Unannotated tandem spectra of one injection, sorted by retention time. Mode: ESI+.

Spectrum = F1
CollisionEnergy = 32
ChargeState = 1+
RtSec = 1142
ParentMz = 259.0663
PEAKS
67.935 8
167.020 8
183.014 4
185.030 30
197.030 14
201.024 9
201.867 8
213.025 4
215.040 95
218.868 22
219.875 19
220.882 4
227.048 8
245.051 100

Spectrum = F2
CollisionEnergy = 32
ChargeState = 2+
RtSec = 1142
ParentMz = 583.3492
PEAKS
97.028 13
127.039 11
230.935 29
236.992 13
264.268 100
265.270 12
279.003 11
279.998 11
285.963 14
286.961 54
382.027 14
411.791 13
553.226 20
604.596 16

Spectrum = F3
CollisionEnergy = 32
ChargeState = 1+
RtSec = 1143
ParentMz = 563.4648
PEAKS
57.070 2
64.906 2
69.070 5
83.086 3
97.102 3
313.275 2
563.469 100

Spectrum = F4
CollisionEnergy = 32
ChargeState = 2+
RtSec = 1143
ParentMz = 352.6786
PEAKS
57.070 11
191.143 15
203.873 10
221.883 8
262.048 16
271.109 7
278.080 19
305.944 16
323.954 19
324.648 16
324.956 8
352.678 100
403.204 17
459.267 19

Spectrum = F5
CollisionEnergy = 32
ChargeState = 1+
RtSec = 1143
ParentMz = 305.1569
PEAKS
51.940 9
67.935 15
201.866 19
202.873 47
203.880 15
216.890 8
218.868 52
219.875 19
220.884 67
221.885 6
234.900 10
242.904 10
290.963 19
305.158 100

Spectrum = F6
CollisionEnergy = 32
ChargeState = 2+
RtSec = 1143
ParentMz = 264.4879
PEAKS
96.938 10
128.963 8
146.975 19
220.444 25
227.452 100
227.952 36
229.449 8
234.460 44
234.960 14
236.457 44
236.955 14
243.465 18
243.967 7
289.918 16

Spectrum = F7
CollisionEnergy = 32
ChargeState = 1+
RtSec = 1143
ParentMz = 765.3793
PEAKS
319.995 7
420.099 25
496.132 6
536.164 7
552.194 38
592.225 35
608.256 27
632.257 6
648.288 24
663.317 5
664.319 100
696.307 7
719.371 6
765.381 22

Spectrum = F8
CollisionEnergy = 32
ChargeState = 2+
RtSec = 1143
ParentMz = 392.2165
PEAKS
57.070 9
147.117 10
262.049 5
278.081 5
279.077 4
324.647 4
352.678 100
353.178 71
353.676 4
359.689 6
360.186 3
377.739 6
403.202 7
459.266 6

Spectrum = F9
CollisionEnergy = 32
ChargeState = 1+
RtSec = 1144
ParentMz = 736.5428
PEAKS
74.096 100
184.073 1
439.207 1
495.267 2
551.333 1
663.465 1

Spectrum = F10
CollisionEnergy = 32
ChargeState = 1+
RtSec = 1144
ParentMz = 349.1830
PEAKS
64.978 1
120.048 1
138.826 1
139.015 1
172.793 1
199.872 1
200.879 5
214.897 1
216.875 4
218.890 5
272.981 5
302.947 7
320.957 9
349.183 100

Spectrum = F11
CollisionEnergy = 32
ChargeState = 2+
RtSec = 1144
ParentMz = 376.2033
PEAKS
57.070 5
80.948 4
90.976 12
147.116 4
262.049 6
278.082 7
339.404 7
348.408 11
348.915 6
352.679 100
353.179 42
357.419 6
403.205 7
459.267 9

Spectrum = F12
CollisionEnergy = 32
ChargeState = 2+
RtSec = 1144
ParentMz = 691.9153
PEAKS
423.170 10
479.236 13
535.298 13
552.192 11
591.371 9
592.211 13
647.424 77
648.425 18
662.457 7
664.311 13
691.914 100
704.350 15
720.382 26
721.383 12

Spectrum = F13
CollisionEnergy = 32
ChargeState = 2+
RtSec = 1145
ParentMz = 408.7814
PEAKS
86.096 12
184.073 96
259.003 12
293.153 18
294.157 12
352.679 97
353.179 100
353.677 63
360.193 11
360.693 17
399.278 18
399.778 34
400.279 10
459.264 12

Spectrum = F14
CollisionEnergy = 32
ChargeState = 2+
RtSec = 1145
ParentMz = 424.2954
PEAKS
86.097 13
184.073 100
259.002 8
264.269 6
293.152 24
293.654 6
294.160 16
300.160 6
398.777 20
399.277 31
399.777 39
408.783 13
415.792 7
552.307 5

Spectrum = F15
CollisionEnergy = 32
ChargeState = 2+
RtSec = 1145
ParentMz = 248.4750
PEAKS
96.938 14
146.974 32
147.991 21
159.065 40
188.023 36
189.005 16
220.443 40
227.452 100
227.951 31
229.450 25
233.155 15
234.030 18
236.458 44
289.921 19

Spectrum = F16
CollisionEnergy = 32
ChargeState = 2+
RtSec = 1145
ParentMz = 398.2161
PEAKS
57.070 57
61.444 11
62.523 14
86.097 14
116.403 12
147.117 44
165.978 20
184.074 42
256.005 40
352.680 22
353.180 16
353.676 100
354.179 40
354.675 15

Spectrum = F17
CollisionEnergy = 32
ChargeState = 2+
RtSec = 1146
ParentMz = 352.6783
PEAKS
191.143 12
202.871 11
203.873 19
221.885 14
262.049 15
278.080 17
305.943 30
306.941 11
323.956 35
324.648 17
324.955 16
352.678 100
403.203 18
459.266 21

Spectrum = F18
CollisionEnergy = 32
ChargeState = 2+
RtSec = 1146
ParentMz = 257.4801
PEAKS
125.026 38
180.962 75
194.977 44
196.957 84
202.886 42
210.972 100
214.967 18
216.890 19
217.884 32
218.884 33
219.881 18
224.989 36
227.453 23
242.998 19

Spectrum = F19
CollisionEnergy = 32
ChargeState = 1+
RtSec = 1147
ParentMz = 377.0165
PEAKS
202.874 12
220.885 13
278.943 20
296.953 22
321.374 13
328.403 16
337.409 15
340.400 27
348.411 23
349.408 100
352.679 19
353.182 12
353.679 16
358.411 19

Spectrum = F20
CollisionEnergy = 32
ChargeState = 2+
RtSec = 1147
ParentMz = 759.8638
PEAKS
125.000 5
184.073 100
185.076 1

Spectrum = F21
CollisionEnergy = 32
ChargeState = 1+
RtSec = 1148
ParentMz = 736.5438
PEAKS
69.045 3
74.096 100
184.073 14
185.077 4
448.526 3

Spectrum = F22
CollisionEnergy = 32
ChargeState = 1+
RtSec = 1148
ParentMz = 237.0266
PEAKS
71.049 22
76.933 10
93.935 10
106.944 51
108.959 100
120.960 10
122.975 11
126.970 11
148.972 11
191.019 17
207.067 11
209.034 14
222.953 18
223.064 48

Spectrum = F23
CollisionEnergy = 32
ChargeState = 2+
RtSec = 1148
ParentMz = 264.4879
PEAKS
96.938 9
128.964 7
146.974 19
218.446 8
220.444 23
227.451 100
227.951 31
229.448 11
234.459 48
234.960 14
236.457 40
236.957 15
243.464 17
289.918 16

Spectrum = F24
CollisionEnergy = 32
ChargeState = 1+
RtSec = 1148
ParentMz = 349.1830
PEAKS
80.948 1
139.018 2
200.879 6
201.884 1
202.875 1
214.899 1
216.874 6
217.877 1
218.891 4
228.869 1
272.981 7
302.947 8
320.961 9
349.183 100

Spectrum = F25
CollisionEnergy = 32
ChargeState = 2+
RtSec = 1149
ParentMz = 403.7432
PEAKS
78.533 15
87.394 15
218.868 26
269.606 23
284.265 24
302.793 31
358.170 44
359.166 77
360.893 20
366.194 15
374.908 17
494.158 26
495.159 100
496.157 15

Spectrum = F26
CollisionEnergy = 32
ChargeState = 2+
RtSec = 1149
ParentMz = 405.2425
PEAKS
80.949 73
107.518 39
155.963 38
157.018 40
195.130 41
228.940 44
229.938 48
497.164 42
498.155 100

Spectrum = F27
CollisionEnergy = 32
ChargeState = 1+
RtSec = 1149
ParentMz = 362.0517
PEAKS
73.047 71
80.948 33
81.070 35
90.977 59
91.056 100
93.071 39
95.085 42
105.072 39
216.874 39
291.943 34
334.938 69
349.409 49
349.908 35
354.035 30

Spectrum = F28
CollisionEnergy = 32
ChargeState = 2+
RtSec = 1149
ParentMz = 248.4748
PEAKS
96.937 17
99.044 17
146.974 33
147.990 23
159.065 40
186.006 18
188.022 47
189.006 27
220.445 42
227.452 100
227.953 30
234.029 26
236.458 38
289.916 18

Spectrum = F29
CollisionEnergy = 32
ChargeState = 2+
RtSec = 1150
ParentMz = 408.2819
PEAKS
81.069 11
86.097 23
93.070 10
104.107 10
184.074 100
256.006 19
279.136 20
293.151 10
352.679 17
391.810 21
398.776 45
399.281 16
399.780 23
400.811 16

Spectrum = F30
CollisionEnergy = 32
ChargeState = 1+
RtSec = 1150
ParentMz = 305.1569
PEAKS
51.940 12
67.935 19
201.865 22
202.873 51
203.880 17
216.890 8
218.868 62
219.875 22
220.884 79
221.884 9
234.899 12
242.905 10
290.962 23
305.158 100

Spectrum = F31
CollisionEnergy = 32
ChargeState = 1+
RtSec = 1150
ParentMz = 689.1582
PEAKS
142.868 9
194.149 8
208.219 8
231.293 8
480.341 8
689.156 100

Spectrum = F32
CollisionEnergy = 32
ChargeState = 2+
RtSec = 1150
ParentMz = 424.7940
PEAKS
86.097 12
184.074 100
236.237 6
259.002 10
279.136 17
280.142 13
286.148 5
365.191 7
398.767 7
399.277 27
399.776 39
400.276 17
408.782 12
415.788 5

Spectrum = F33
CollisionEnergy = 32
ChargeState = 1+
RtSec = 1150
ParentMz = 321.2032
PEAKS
70.942 16
72.937 18
84.938 16
188.879 43
204.873 64
205.880 16
206.888 90
218.889 17
220.871 31
221.882 17
222.883 75
288.930 18
306.941 100
321.207 90

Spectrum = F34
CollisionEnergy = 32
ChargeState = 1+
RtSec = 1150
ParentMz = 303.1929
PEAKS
199.874 27
200.879 60
216.873 64
217.882 22
218.889 100
232.892 33
244.890 64
256.895 29
257.843 24
274.853 34
274.909 69
275.846 32
288.969 25
303.189 69

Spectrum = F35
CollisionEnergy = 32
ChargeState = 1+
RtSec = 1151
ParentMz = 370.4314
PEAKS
202.874 61
218.867 34
220.883 37
286.934 12
292.922 16
304.942 89
310.932 55
311.294 49
322.952 100
324.950 19
328.941 11
335.388 15
342.402 13
342.892 12

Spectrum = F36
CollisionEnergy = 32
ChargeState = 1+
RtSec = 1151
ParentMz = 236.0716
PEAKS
51.940 17
83.930 18
105.034 16
106.944 15
106.964 22
107.962 100
108.959 31
125.971 32
127.968 14
130.944 14
174.006 80
175.998 20
176.022 39
221.952 17

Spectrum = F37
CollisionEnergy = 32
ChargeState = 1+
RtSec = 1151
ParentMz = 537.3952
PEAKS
57.033 1
71.086 1
80.948 1
85.102 1
282.280 1
479.279 1
537.396 100

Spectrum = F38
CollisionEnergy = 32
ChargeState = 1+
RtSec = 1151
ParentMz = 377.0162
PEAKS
202.874 17
278.941 17
296.956 25
312.370 13
314.966 16
316.962 20
321.376 18
328.403 23
337.409 11
340.402 33
348.407 33
348.914 17
349.407 100
358.415 22

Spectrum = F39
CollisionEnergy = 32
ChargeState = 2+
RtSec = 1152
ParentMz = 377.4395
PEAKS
278.943 15
296.953 20
321.378 16
328.400 16
328.898 16
331.401 13
340.404 33
348.911 15
349.408 100
349.907 49
356.415 28
356.911 16
358.414 31
358.910 15

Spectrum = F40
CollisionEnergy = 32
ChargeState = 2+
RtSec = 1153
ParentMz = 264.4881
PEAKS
96.938 9
128.964 7
146.975 19
209.879 7
220.444 24
227.452 100
227.952 36
229.449 11
234.460 45
234.959 14
236.457 43
236.956 12
243.465 16
289.918 15

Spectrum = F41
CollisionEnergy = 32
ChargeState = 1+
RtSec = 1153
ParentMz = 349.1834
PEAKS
80.948 2
82.944 1
139.014 1
199.873 1
200.879 7
201.884 1
216.874 4
217.879 1
218.890 5
272.984 7
302.946 7
320.960 9
331.314 1
349.183 100

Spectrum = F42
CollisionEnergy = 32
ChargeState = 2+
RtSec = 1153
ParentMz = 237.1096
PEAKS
71.049 19
94.943 9
106.944 47
108.959 100
120.958 10
122.975 10
126.969 9
150.990 11
191.019 17
205.002 9
209.032 13
222.952 18
223.064 33
240.961 18

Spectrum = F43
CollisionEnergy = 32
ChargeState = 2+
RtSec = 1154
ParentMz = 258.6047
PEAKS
67.935 6
167.018 4
183.014 5
185.029 16
197.030 15
203.882 7
213.028 4
215.040 74
217.882 8
218.867 23
219.878 8
220.883 6
227.049 7
245.051 100

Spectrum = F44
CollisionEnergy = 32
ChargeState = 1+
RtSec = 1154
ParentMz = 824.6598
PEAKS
80.948 4
119.995 3
184.074 23
185.079 3
824.660 100

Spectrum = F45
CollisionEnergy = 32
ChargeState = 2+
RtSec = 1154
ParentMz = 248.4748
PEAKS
96.937 17
146.975 30
147.991 24
159.065 33
188.023 42
189.006 21
220.445 31
227.451 100
227.951 30
229.448 19
233.155 14
234.027 23
236.457 35
289.919 23

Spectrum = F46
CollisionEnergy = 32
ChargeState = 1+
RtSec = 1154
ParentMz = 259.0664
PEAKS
51.940 6
67.935 7
167.018 11
170.118 6
185.029 32
197.030 15
201.025 8
201.866 9
215.040 100
218.869 26
219.876 19
220.882 7
227.051 9
245.051 95

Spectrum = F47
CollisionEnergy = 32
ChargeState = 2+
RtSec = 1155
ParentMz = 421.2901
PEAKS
69.071 5
80.948 6
86.096 14
90.977 5
184.073 100
236.237 24
256.002 9
259.003 5
264.272 4
341.263 9
411.788 21
412.285 13
412.782 27
786.744 4

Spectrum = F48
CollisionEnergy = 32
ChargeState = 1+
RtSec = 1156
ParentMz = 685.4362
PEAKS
184.074 1
317.205 1
670.421 1
685.435 100

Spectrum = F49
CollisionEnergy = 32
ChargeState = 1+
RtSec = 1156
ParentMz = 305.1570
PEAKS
51.940 12
67.935 20
201.865 22
202.873 54
203.880 18
216.890 8
218.868 59
219.875 22
220.884 84
221.885 8
234.900 14
242.905 12
290.963 21
305.158 100

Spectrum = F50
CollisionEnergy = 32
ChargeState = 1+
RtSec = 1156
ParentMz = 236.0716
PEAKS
51.940 18
83.930 19
105.034 16
106.963 19
107.962 100
108.960 28
125.972 37
127.967 17
130.943 14
174.006 82
175.999 28
176.023 32
208.047 14
221.955 17

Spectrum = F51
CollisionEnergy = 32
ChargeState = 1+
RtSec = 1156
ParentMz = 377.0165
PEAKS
96.938 12
278.944 23
296.952 31
298.950 17
312.372 14
316.961 16
321.379 16
328.399 27
340.400 41
346.922 14
348.410 30
348.915 21
349.409 100
358.416 24

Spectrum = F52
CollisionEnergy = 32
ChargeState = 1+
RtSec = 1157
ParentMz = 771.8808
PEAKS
86.097 10
125.001 7
184.073 100
250.256 9
630.546 9

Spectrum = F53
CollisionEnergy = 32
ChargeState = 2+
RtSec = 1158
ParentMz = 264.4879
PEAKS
96.938 9
128.964 7
146.975 19
220.444 21
220.945 8
227.452 100
227.952 34
229.448 11
234.459 43
234.961 16
236.457 44
236.956 16
243.464 17
289.919 14

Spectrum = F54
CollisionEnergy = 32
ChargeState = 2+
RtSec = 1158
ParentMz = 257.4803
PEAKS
80.948 17
125.027 41
180.962 81
194.977 44
196.956 66
202.884 46
210.972 100
217.880 34
218.883 39
219.881 16
224.985 28
227.455 21
228.985 16
243.000 20

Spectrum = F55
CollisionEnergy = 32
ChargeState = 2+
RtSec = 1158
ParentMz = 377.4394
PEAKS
278.940 14
296.953 21
312.369 13
321.378 18
328.401 15
331.399 13
340.402 32
340.905 15
348.910 16
349.409 100
349.910 47
356.419 27
356.916 14
358.414 27

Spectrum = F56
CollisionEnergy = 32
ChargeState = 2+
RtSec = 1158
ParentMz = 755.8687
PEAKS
339.289 41
340.293 38
365.306 64
366.309 95
390.273 29
391.283 35
439.911 52
453.920 34
594.904 33
596.899 71
598.894 100
614.557 69
755.870 45
757.867 46

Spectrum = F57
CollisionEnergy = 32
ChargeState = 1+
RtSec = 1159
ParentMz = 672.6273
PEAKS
168.141 1
672.627 100

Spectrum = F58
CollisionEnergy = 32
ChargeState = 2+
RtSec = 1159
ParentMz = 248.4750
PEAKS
146.974 50
147.991 40
159.065 56
186.006 24
188.023 74
189.007 29
220.444 49
227.452 100
227.953 43
229.451 29
234.028 30
236.455 49
236.957 26
289.918 34

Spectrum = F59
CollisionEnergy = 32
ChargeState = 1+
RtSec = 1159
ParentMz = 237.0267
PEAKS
71.049 18
76.933 11
93.936 10
94.944 10
106.944 50
108.959 100
120.959 10
122.975 11
126.970 9
150.990 11
191.019 13
209.033 13
222.953 18
223.064 37

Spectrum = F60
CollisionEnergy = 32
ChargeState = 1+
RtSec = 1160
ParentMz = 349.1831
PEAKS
64.978 1
80.948 2
139.016 2
199.871 2
200.879 7
201.882 1
216.873 5
218.891 6
268.981 1
272.982 8
284.930 1
302.947 8
320.960 9
349.183 100

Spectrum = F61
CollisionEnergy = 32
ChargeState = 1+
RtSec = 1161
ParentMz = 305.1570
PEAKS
51.940 12
67.935 19
201.866 26
202.873 65
203.880 17
216.891 9
218.868 64
219.875 23
220.884 80
221.884 8
234.900 12
242.906 12
290.963 26
305.158 100

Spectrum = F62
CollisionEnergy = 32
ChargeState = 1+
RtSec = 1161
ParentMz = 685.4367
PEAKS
106.953 1
184.073 1
302.779 1
317.209 1
406.140 1
685.435 100

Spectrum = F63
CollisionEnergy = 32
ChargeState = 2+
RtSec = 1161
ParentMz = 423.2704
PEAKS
59.242 7
80.948 18
86.097 43
125.000 12
163.016 18
184.074 59
302.787 14
340.182 53
391.195 11
394.869 7
398.273 9
413.786 25
506.361 100
507.365 21

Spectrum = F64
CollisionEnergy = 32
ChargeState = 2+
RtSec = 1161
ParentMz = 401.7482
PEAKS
57.070 100
71.086 49
81.070 48
95.086 56
109.101 37
213.950 43
215.957 76
216.955 83
271.984 79
272.976 42
283.264 77
302.816 36
312.298 62
605.557 40

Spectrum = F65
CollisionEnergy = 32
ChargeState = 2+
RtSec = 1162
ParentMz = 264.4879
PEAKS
96.938 10
135.970 8
146.975 20
220.444 22
220.943 8
227.452 100
227.952 36
229.449 11
234.459 44
234.960 19
236.457 43
236.956 16
243.465 15
289.919 16

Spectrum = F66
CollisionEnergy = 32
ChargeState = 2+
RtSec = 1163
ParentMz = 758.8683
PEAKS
184.074 100
405.876 4
435.922 4
439.916 11
453.926 5
584.899 5
596.896 15
598.892 32
599.895 13
612.918 5
613.898 4
916.830 5
917.851 6
918.824 4

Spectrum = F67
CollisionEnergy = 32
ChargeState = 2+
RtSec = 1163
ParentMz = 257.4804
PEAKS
80.947 16
125.027 39
180.961 75
194.977 37
196.956 62
197.958 14
202.885 37
210.972 100
217.882 22
218.882 30
219.882 12
224.988 27
227.453 23
243.000 16

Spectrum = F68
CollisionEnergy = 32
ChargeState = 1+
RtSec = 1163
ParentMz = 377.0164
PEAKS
202.875 14
278.943 18
296.954 29
316.959 22
321.383 27
328.400 22
337.410 17
339.411 14
340.402 48
348.413 38
348.911 19
349.408 100
356.419 19
358.414 26

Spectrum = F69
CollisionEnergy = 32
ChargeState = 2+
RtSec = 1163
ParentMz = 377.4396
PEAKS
278.945 19
296.957 18
321.383 16
328.401 17
337.413 12
340.405 38
340.908 16
347.416 13
348.916 16
349.408 100
349.907 56
356.419 28
356.917 15
358.416 15

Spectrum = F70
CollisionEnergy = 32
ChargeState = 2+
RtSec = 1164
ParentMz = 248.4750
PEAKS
96.938 18
146.974 36
147.991 28
159.064 37
186.008 21
188.023 62
189.008 25
220.444 35
227.452 100
227.952 31
233.154 19
234.033 28
236.457 45
289.918 24

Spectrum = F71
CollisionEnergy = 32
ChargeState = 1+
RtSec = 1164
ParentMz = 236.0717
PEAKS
51.940 18
83.930 15
106.944 15
106.963 19
107.962 100
108.959 28
125.971 36
127.968 14
130.944 14
174.006 85
175.998 26
176.023 40
207.968 15
221.955 17

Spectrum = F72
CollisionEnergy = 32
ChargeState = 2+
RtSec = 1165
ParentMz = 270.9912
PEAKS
108.941 27
110.957 85
198.882 29
199.878 24
200.888 54
201.890 26
214.915 63
216.875 63
217.888 23
218.890 89
224.950 100
230.877 22
238.968 29
242.961 73

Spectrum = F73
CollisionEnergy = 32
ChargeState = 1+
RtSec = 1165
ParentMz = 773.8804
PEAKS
58.959 2
71.085 2
86.097 9
88.992 2
125.001 5
184.073 100
185.077 3
303.805 3
397.907 3
439.919 6
453.936 3
596.884 3
598.885 3

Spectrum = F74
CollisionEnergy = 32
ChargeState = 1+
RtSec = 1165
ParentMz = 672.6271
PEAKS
80.948 2
81.070 1
87.897 1
429.451 1
672.625 100

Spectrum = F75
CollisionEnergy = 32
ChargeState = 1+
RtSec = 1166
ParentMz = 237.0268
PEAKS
71.049 22
76.933 13
93.936 10
94.944 12
106.944 50
108.959 100
120.959 11
122.975 11
126.970 11
150.990 12
191.018 16
209.034 13
222.952 18
223.064 41

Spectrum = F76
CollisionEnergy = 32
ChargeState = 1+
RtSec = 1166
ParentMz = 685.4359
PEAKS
87.914 1
90.976 1
184.074 1
317.208 2
685.434 100

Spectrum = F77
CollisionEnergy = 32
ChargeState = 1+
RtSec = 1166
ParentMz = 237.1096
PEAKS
71.049 21
76.933 10
94.944 10
106.944 50
108.959 100
122.975 10
126.970 11
148.973 10
150.990 10
191.019 14
205.003 11
209.029 10
222.953 18
223.064 42

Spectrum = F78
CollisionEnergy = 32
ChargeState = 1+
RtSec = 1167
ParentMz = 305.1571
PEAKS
51.940 12
67.935 20
201.866 24
202.874 58
203.879 17
216.891 9
218.868 66
219.876 23
220.884 89
221.884 9
234.900 15
242.905 11
290.963 26
305.158 100

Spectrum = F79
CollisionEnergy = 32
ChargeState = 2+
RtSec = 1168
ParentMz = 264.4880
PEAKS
96.938 9
146.974 19
218.446 8
220.444 25
220.944 9
227.452 100
227.952 33
229.449 11
234.459 45
234.959 15
236.457 43
236.956 14
243.465 17
289.918 14

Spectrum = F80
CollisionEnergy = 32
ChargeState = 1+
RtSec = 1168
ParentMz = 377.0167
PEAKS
202.873 24
278.942 21
296.952 24
316.960 15
321.381 18
328.400 32
337.410 18
340.401 35
348.411 37
348.913 15
349.409 100
349.909 20
356.416 15
358.413 29

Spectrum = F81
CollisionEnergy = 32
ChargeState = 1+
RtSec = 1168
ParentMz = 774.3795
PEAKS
69.070 3
81.070 4
83.086 2
86.097 8
95.085 3
125.000 6
184.074 100
185.078 2
302.810 2
405.868 2
439.915 6
598.891 5
632.571 12
633.569 3

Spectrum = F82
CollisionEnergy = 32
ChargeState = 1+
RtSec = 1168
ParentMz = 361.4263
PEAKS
80.948 92
90.976 87
186.984 84
190.874 37
206.867 63
208.884 54
224.876 38
245.050 66
286.954 44
312.979 60
332.903 83
346.929 100
347.930 37
349.407 85

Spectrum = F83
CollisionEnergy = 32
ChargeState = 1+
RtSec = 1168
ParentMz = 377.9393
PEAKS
312.373 16
321.377 22
321.878 23
328.398 28
332.178 16
337.409 18
340.404 51
340.900 34
349.409 100
349.908 90
350.162 15
350.409 30
358.414 26
358.915 19

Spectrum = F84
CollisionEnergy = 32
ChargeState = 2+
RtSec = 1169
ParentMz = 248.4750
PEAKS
146.975 32
147.991 24
159.065 36
188.022 49
189.008 20
220.445 40
227.452 100
227.953 32
229.450 21
234.029 29
234.459 17
235.008 17
236.458 52
289.919 28

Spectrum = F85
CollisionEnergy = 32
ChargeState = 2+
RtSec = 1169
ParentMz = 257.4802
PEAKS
80.948 19
125.027 30
166.947 23
180.962 82
194.977 39
196.956 70
202.886 37
210.972 100
214.967 16
217.881 26
218.883 30
219.883 16
224.988 34
243.000 15

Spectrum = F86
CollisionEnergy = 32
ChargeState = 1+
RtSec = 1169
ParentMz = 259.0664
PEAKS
51.941 6
67.935 7
167.020 12
183.015 6
185.030 31
197.030 14
201.025 8
201.865 10
215.040 99
218.868 26
219.876 20
220.885 6
227.052 9
245.051 100

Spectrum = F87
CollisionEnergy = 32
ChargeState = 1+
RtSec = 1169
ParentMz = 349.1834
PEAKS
64.978 1
82.944 1
139.016 2
200.878 8
201.882 1
216.873 6
218.891 6
220.884 1
272.982 8
284.938 1
302.947 8
320.960 9
338.974 1
349.182 100

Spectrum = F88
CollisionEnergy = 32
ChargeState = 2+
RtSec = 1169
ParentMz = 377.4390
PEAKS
278.944 14
296.952 18
316.962 11
321.375 11
328.404 15
331.401 11
340.402 31
340.901 20
348.913 12
349.408 100
349.909 40
356.419 20
358.411 19
358.919 13

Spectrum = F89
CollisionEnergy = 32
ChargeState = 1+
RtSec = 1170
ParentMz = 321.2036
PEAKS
70.942 17
80.948 12
188.878 40
204.873 57
205.880 17
206.888 92
218.883 17
220.869 27
221.882 19
222.883 70
246.885 12
288.931 16
306.941 100
307.941 12

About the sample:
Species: Homo sapiens
MS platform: Thermo Q Exactive HF-X Orbitrap
Birth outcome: Not-live birth
Material: seminal plasma
Clinical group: normal semen quality
Run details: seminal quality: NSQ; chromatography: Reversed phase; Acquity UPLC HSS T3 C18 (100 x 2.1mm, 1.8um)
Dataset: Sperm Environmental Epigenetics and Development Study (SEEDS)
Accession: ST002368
